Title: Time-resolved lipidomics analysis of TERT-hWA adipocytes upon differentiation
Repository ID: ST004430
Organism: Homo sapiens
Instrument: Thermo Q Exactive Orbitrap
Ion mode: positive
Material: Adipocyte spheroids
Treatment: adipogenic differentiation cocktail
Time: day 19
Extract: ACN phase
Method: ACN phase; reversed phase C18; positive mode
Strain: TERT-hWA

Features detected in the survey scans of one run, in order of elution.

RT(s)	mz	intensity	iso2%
472	558.858	9.0e4	-
472	764.545	4.5e4	-
472	330.228	3.2e4	-
472	257.137	2.8e4	-
474	499.319	1.5e5	-
474	728.523	6.4e4	-
474	283.116	3.1e4	-
474	582.863	2.9e4	-
474	453.862	2.9e4	-
477	575.504	9.9e4	-
477	857.517	8.8e4	-
477	463.319	8.8e4	-
477	463.369	3.2e4	-
477	326.269	3.0e4	-
480	853.483	1.4e5	-
480	921.470	6.0e4	-
480	448.437	4.7e4	-
480	780.542	3.1e4	-
480	292.212	2.9e4	-
482	618.450	7.0e4	-
485	902.577	8.7e4	-
485	662.513	3.8e4	-
485	286.274	3.3e4	-
485	327.382	3.0e4	-
485	311.185	2.9e4	-
488	268.155	4.9e4	-
488	330.301	3.4e4	-
488	265.180	3.3e4	-
488	476.906	3.0e4	-
488	284.222	2.5e4	-
490	804.555	1.5e5	-
490	537.357	9.3e4	-
490	276.181	3.3e4	-
490	392.266	2.9e4	-
490	265.143	2.6e4	-
493	778.462	9.1e4	-
493	760.514	5.1e4	-
493	820.780	2.8e4	-
493	381.189	2.6e4	-
493	272.945	2.6e4	-
496	756.480	1.5e5	-
496	738.530	5.6e4	-
496	393.340	5.5e4	-
496	462.147	5.1e4	-
496	393.288	3.7e4	-
496	385.154	2.9e4	-
496	537.167	2.7e4	-
498	686.183	1.8e5	45
498	784.514	4.9e4	-
498	445.335	4.7e4	-
501	654.248	1.6e5	41
501	261.110	5.6e4	-
501	844.794	3.4e4	-
501	352.103	3.3e4	-
501	290.160	3.0e4	-
501	322.296	2.7e4	-
501	294.192	2.6e4	-
501	563.822	2.5e4	-
504	548.829	7.6e4	-
504	497.361	5.2e4	-
504	371.102	3.7e4	-
504	340.931	3.3e4	-
504	495.834	3.2e4	-
504	253.216	3.0e4	-
506	750.794	6.1e4	-
506	475.379	5.3e4	-
509	830.577	9.2e4	-
509	316.176	3.9e4	-
509	281.165	3.1e4	-
509	635.880	3.0e4	-
509	309.168	2.9e4	-
509	536.879	2.8e4	-
512	576.467	1.4e5	-
512	755.542	3.1e4	-
512	352.248	3.0e4	-
514	724.508	9.6e4	-
514	679.450	6.0e4	-
514	888.497	5.0e4	-
514	468.891	3.8e4	-
514	292.212	3.3e4	-
517	569.386	6.5e4	-
517	803.544	3.9e4	-
519	730.471	6.4e4	-
519	283.226	3.8e4	-
522	806.570	9.4e4	-
522	267.159	4.1e4	-
522	723.542	3.9e4	-
522	283.191	3.3e4	-
525	854.513	1.7e5	-
525	732.456	1.4e5	-
525	787.620	1.3e5	-
525	922.501	1.1e5	-
525	874.558	1.0e5	-
525	794.492	9.6e4	-
525	633.508	7.4e4	-
525	990.489	7.0e4	-
525	844.485	6.7e4	-
525	428.200	5.0e4	-
525	404.410	4.9e4	-
525	768.495	4.8e4	-
525	328.248	3.6e4	-
525	392.265	3.4e4	-
525	585.477	3.3e4	-
525	308.207	3.2e4	-
527	738.507	8.5e4	-
527	777.539	7.0e4	-
527	560.424	3.7e4	-
527	336.238	3.7e4	-
527	541.451	3.4e4	-
527	659.515	3.2e4	-
527	346.032	3.0e4	-
527	672.526	2.8e4	-
527	702.537	2.7e4	-
530	320.244	3.3e4	-
533	878.576	7.9e4	-
533	288.956	4.3e4	-
533	406.244	3.9e4	-
533	420.260	3.6e4	-
533	294.264	3.6e4	-
533	265.180	3.1e4	-
533	554.197	2.8e4	-
535	792.576	1.1e5	-
535	807.574	4.3e4	-
535	339.289	3.2e4	-
538	481.474	6.2e4	-
538	428.839	3.2e4	-
538	283.176	3.0e4	-
538	485.304	3.0e4	-
538	317.136	3.0e4	-
541	325.163	3.6e4	-
541	803.543	3.5e4	-
541	582.864	3.0e4	-
541	325.200	2.9e4	-
543	880.592	1.8e5	-
543	499.290	5.1e4	-
543	285.131	4.7e4	-
543	253.143	3.9e4	-
543	330.170	2.9e4	-
546	1017.490	5.2e4	-
546	430.390	2.9e4	-
546	262.888	2.8e4	-
549	326.269	3.1e4	-
549	374.254	2.8e4	-
549	311.184	2.8e4	-
549	536.879	2.7e4	-
551	293.173	4.2e4	-
551	468.816	3.2e4	-
551	416.813	3.0e4	-
551	283.191	2.8e4	-
551	635.880	2.8e4	-
554	904.592	1.2e5	-
554	309.204	5.7e4	-
554	334.186	4.6e4	-
554	698.793	4.3e4	-
554	380.280	4.2e4	-
554	536.803	3.4e4	-
557	745.558	6.5e4	-
557	349.061	4.8e4	-
557	369.189	3.6e4	-
557	337.235	3.6e4	-
557	257.137	3.2e4	-
557	366.264	2.9e4	-
559	688.524	5.4e4	-
559	499.905	5.1e4	-
559	327.142	5.0e4	-
559	752.792	4.0e4	-
559	348.826	2.6e4	-
562	646.482	1.0e5	-
562	766.561	6.8e4	-
562	694.833	5.6e4	-
562	719.571	4.8e4	-
562	533.418	4.4e4	-
562	322.296	2.9e4	-
565	554.479	1.2e5	-
565	341.158	5.0e4	-
565	788.545	4.7e4	-
565	762.821	4.4e4	-
565	340.931	3.6e4	-
565	352.103	3.5e4	-
565	367.173	3.4e4	-
565	292.212	2.6e4	-
567	760.202	9.6e4	-
567	672.497	8.8e4	-
567	565.388	8.0e4	-
567	761.203	7.7e4	-
567	828.476	3.6e4	-
567	408.919	3.6e4	-
567	377.327	3.5e4	-
567	460.307	3.2e4	-
567	283.226	2.7e4	-
567	372.882	2.7e4	-
570	383.222	1.7e5	-
570	592.458	1.6e5	-
570	692.836	1.6e5	-
570	784.511	1.5e5	-
570	757.445	1.3e5	-
570	832.586	1.2e5	-
570	572.489	1.1e5	-
570	780.520	8.1e4	-
570	806.494	7.0e4	-
